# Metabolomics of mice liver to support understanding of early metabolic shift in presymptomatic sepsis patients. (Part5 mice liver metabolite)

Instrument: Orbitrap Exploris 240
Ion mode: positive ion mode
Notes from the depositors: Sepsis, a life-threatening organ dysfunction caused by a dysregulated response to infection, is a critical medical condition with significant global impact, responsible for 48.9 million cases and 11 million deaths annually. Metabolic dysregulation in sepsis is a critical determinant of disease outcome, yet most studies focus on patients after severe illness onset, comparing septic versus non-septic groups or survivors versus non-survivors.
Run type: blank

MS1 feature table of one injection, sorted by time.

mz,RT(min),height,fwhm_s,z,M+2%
130.966,0.05,6.3e4,3,-,-
314.850,0.07,3.4e4,15,-,-
506.778,0.07,2.7e4,5,-,-
131.070,0.07,2.6e4,79,-,-
270.279,0.07,2.5e4,13,-,-
481.817,0.08,6.4e4,7,-,-
499.827,0.08,4.4e4,10,-,-
175.090,0.08,4.3e4,80,-,-
113.071,0.08,3.4e4,78,-,-
336.931,0.08,2.8e4,17,-,-
517.779,0.08,2.7e4,3,-,-
279.093,0.08,2.6e4,20,-,-
376.820,0.09,4.0e4,10,-,-
192.972,0.09,3.6e4,60,-,-
243.195,0.09,3.4e4,78,-,-
101.060,0.09,3.2e4,62,-,-
217.100,0.09,2.8e4,35,-,-
103.050,0.09,2.6e4,34,-,-
182.009,0.09,2.5e4,42,-,-
236.072,0.09,2.5e4,13,-,-
264.873,0.10,3.1e5,56,-,-
118.979,0.10,1.5e5,10,-,-
282.883,0.10,1.2e5,55,-,-
159.982,0.10,8.1e4,10,-,-
136.990,0.10,7.5e4,11,-,-
173.961,0.10,6.7e4,60,-,-
246.862,0.10,6.4e4,12,-,-
133.959,0.10,6.1e4,9,-,-
205.988,0.10,5.6e4,15,-,-
464.722,0.10,4.8e4,54,-,-
152.969,0.10,4.1e4,8,-,-
146.974,0.10,3.9e4,12,-,-
378.813,0.10,3.6e4,8,-,-
127.956,0.10,3.4e4,8,-,-
127.087,0.10,3.0e4,45,-,-
151.985,0.10,2.9e4,8,-,-
364.834,0.10,2.7e4,3,-,-
305.179,0.10,2.6e4,45,-,-
163.112,0.10,2.5e4,32,-,-
130.032,0.10,2.5e4,77,-,-
